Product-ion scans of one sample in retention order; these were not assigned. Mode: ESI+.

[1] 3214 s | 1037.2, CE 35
very strong, >50%:
1005.0, 1023.5
strong, 20-50%:
933.9, 949.7, 975.9, 981.6, 985.3, 1013.2, 1014.7, 1018.6

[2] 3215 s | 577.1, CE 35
very strong, >50%:
355.2, 463.2, 531.1, 558.7, 559.3
strong, 20-50%:
221.1, 281.1, 415.1, 518.0, 541.2

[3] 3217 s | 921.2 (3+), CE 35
very strong, >50%:
828.2, 1047.2, 1048.0, 1100.7, 1177.8
strong, 20-50%:
890.3, 892.6, 902.9, 904.1, 1233.8

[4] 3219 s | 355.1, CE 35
very strong, >50%:
267.0
medium, 5-20%:
284.9
weak, <5%:
269.1, 337.2, 339.2

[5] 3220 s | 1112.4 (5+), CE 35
very strong, >50%:
959.0, 1053.7, 1225.2, 1253.6
strong, 20-50%:
932.7, 1052.9, 1171.7, 1202.1, 1224.5, 1281.8

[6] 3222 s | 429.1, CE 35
very strong, >50%:
341.1
medium, 5-20%:
318.9, 358.7, 411.2
weak, <5%:
357.8, 410.3

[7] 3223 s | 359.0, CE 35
very strong, >50%:
341.0
strong, 20-50%:
270.2
medium, 5-20%:
268.2, 269.1, 271.1, 327.1, 340.4, 342.2, 358.8
weak, <5%:
318.0

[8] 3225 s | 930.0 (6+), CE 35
very strong, >50%:
758.6, 858.9, 907.1, 911.3, 918.3, 961.0, 972.4, 1138.2, 1205.1, 1297.0

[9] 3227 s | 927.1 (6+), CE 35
very strong, >50%:
780.2, 882.2, 903.9, 1138.2, 1144.3, 1197.0, 1201.3
strong, 20-50%:
758.6, 957.7, 1182.3

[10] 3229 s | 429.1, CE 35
very strong, >50%:
341.1
medium, 5-20%:
318.9, 358.1, 359.0, 411.0
weak, <5%:
409.2, 410.2

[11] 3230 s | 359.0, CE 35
very strong, >50%:
341.0
medium, 5-20%:
269.0, 270.0, 271.1, 317.5, 327.0, 343.0, 358.7
weak, <5%:
287.5, 341.8

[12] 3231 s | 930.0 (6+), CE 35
very strong, >50%:
758.7, 903.5, 905.2, 907.1, 960.7, 1205.4
strong, 20-50%:
911.5, 969.5, 1161.6, 1179.4

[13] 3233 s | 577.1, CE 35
very strong, >50%:
558.4, 559.1
strong, 20-50%:
221.2, 281.0, 355.0, 483.1, 517.3
medium, 5-20%:
415.2, 463.1, 488.9

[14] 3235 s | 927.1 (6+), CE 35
very strong, >50%:
780.3, 903.8, 1001.2, 1129.7, 1144.5, 1201.4
strong, 20-50%:
758.6, 973.0, 1157.9, 1297.0

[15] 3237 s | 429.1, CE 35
very strong, >50%:
341.1
medium, 5-20%:
319.0, 358.6, 411.2
weak, <5%:
385.1, 410.5

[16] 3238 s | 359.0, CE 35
very strong, >50%:
341.0
medium, 5-20%:
268.2, 269.1, 270.1, 271.1, 288.0, 318.0, 327.0, 358.8
weak, <5%:
315.2

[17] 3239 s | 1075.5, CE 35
very strong, >50%:
1036.3, 1040.3, 1057.4
strong, 20-50%:
889.6, 908.1, 925.8, 1009.2, 1034.4, 1038.3, 1058.3

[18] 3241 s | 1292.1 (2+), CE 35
very strong, >50%:
1253.4, 1271.1, 1276.3, 1448.9, 1451.9, 1813.5
strong, 20-50%:
1109.3, 1131.0, 1176.9, 1355.1

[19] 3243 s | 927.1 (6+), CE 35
very strong, >50%:
758.6, 780.2, 900.3, 903.8, 968.4, 973.0, 1129.6, 1144.5, 1158.0, 1201.4

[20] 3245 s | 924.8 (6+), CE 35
very strong, >50%:
758.3, 780.4, 854.1, 877.7, 902.9, 906.3, 968.4, 1009.1, 1139.1, 1196.8

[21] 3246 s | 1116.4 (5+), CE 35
very strong, >50%:
1103.4, 1229.2
strong, 20-50%:
1025.5, 1054.2, 1098.8, 1104.3, 1212.0, 1270.3, 1446.1, 1458.4

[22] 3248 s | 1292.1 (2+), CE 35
very strong, >50%:
1332.7
strong, 20-50%:
1121.0, 1142.6, 1179.7, 1262.8, 1269.7, 1274.2, 1275.0, 1276.7, 1642.2

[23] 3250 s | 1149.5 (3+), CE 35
very strong, >50%:
871.4, 1043.8, 1115.1, 1119.7, 1131.7, 1269.7, 1286.3, 1686.3
strong, 20-50%:
735.5, 1466.2

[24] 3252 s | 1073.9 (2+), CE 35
very strong, >50%:
1034.4, 1576.8
strong, 20-50%:
571.4, 868.3, 1095.7, 1577.8, 1689.7
medium, 5-20%:
845.6, 1164.8, 1575.9

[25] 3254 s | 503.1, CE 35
very strong, >50%:
281.1
strong, 20-50%:
415.1
medium, 5-20%:
221.2, 341.1, 484.5, 485.3
weak, <5%:
265.2, 298.9, 444.1, 458.7

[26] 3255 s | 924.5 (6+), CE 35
very strong, >50%:
714.6, 780.3, 854.5, 878.0, 906.0, 953.9, 1008.8, 1106.9, 1175.0, 1197.4

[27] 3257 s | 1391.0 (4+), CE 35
very strong, >50%:
1594.6
strong, 20-50%:
1372.5, 1438.0, 1463.8, 1480.5, 1561.3, 1613.8, 1633.0, 1664.9, 1830.2

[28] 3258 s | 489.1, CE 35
very strong, >50%:
401.0
strong, 20-50%:
471.1
medium, 5-20%:
395.1, 429.3, 430.2, 470.3
weak, <5%:
444.3, 445.1, 468.2, 471.8

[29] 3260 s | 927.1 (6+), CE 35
very strong, >50%:
780.3, 968.7, 1138.4, 1144.5, 1201.3
strong, 20-50%:
858.5, 882.4, 900.2, 1157.9, 1182.0

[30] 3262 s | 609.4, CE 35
very strong, >50%:
591.2
strong, 20-50%:
495.1, 550.1
medium, 5-20%:
316.3, 513.1, 549.1, 567.9, 573.1, 589.1, 590.5

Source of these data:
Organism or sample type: Homo sapiens
Mass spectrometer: Thermo LTQ XL
Run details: method: gel loaded with 2ug_Protein; material: sweat; fraction: gel slice H; treatment: exercise on treadmill; chromatography: Reversed phase; Easy-Spray PepMap 50µm x 150µm, 100Å, 2µm
Data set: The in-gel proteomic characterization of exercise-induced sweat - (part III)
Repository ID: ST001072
